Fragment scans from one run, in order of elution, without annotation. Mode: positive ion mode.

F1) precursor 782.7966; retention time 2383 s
58.0439   6% | 60.0732   5% | 62.0609   100% | 334.0914   8% | 509.4569   12% | 638.8278   9% | 723.6460   9%

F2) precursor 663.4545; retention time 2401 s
57.0707   3% | 70.9686   3% | 197.1689   4% | 242.2492   4% | 266.2054   3% | 287.9577   3% | 298.6817   3% | 325.7593   4% | 439.2037   18% | 442.9471   4% | 443.4198   3% | 495.2655   100% | 534.4310   3% | 551.3279   69% | 607.3909   65% | 613.1681   3% | 663.4537   60%

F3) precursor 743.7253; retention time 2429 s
70.9708   6% | 110.8898   6% | 111.9872   6% | 197.0859   8% | 197.2206   8% | 216.0837   7% | 325.7017   7% | 534.9515   7% | 638.7139   11% | 712.6942   8% | 743.7222   100%

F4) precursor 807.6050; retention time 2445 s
60.9873   5% | 70.0237   6% | 196.8441   5% | 230.0271   5% | 249.1289   5% | 287.8463   6% | 404.1317   6% | 439.5026   6% | 442.8435   8% | 443.2938   10% | 638.4462   7% | 712.8066   11% | 729.0565   7% | 807.6016   100%

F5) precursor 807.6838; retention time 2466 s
78.9402   45% | 103.1387   55% | 112.8995   56% | 173.0584   55% | 249.3029   65% | 712.8664   100%

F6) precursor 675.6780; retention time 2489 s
97.1017   6% | 131.8628   6% | 131.9434   6% | 197.0589   6% | 197.1320   6% | 288.1196   7% | 321.3145   21% | 325.6807   7% | 338.3412   100% | 607.1462   6% | 609.1931   7% | 638.5026   8%

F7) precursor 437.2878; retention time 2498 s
109.1192   7% | 131.8457   10% | 249.2796   7% | 369.3012   20% | 380.0975   7% | 391.2815   11% | 406.1416   8% | 437.2870   100%

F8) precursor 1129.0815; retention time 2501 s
150.8192   4% | 167.1029   4% | 197.1857   4% | 225.1240   4% | 273.7261   4% | 288.7993   4% | 325.9542   5% | 353.4340   4% | 360.3250   21% | 406.3291   100% | 638.3718   5% | 645.8795   4% | 745.7441   17%

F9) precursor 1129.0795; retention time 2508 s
114.9941   2% | 174.7970   2% | 360.3243   20% | 406.3291   100% | 537.2464   2% | 617.4073   2% | 712.5927   3% | 745.7405   21% | 998.5482   3%

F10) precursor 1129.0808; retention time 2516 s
97.1247   3% | 131.9218   2% | 197.0750   3% | 252.0927   2% | 267.9924   2% | 269.7281   2% | 325.6517   3% | 360.3230   17% | 406.3293   100% | 565.3853   2% | 745.7431   18% | 803.7574   3% | 872.3483   2% | 918.0362   2% | 935.5477   2%

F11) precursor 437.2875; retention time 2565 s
76.8990   6% | 141.9231   7% | 220.2420   8% | 251.2360   7% | 325.8725   9% | 326.0156   8% | 369.2986   20% | 437.2863   100%

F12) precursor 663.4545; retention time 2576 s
57.0706   3% | 110.8878   3% | 162.0152   3% | 180.1566   3% | 260.1347   3% | 264.7341   3% | 325.7857   3% | 342.9330   3% | 356.9854   3% | 439.2021   19% | 443.4570   4% | 495.2657   100% | 515.4466   3% | 551.3293   75% | 607.3904   65% | 663.4548   61%

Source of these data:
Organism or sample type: Natronolimnobius baerhuensis
MS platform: Q Exactive
Study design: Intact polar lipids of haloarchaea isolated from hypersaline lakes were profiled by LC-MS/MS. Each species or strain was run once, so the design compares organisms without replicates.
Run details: material: archaeal cells, intact polar lipids; strain: JCM 12253
Data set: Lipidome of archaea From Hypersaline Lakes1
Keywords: hypersaline lakes, lipids, archaea, sulfur-respiring haloarchaea
Repository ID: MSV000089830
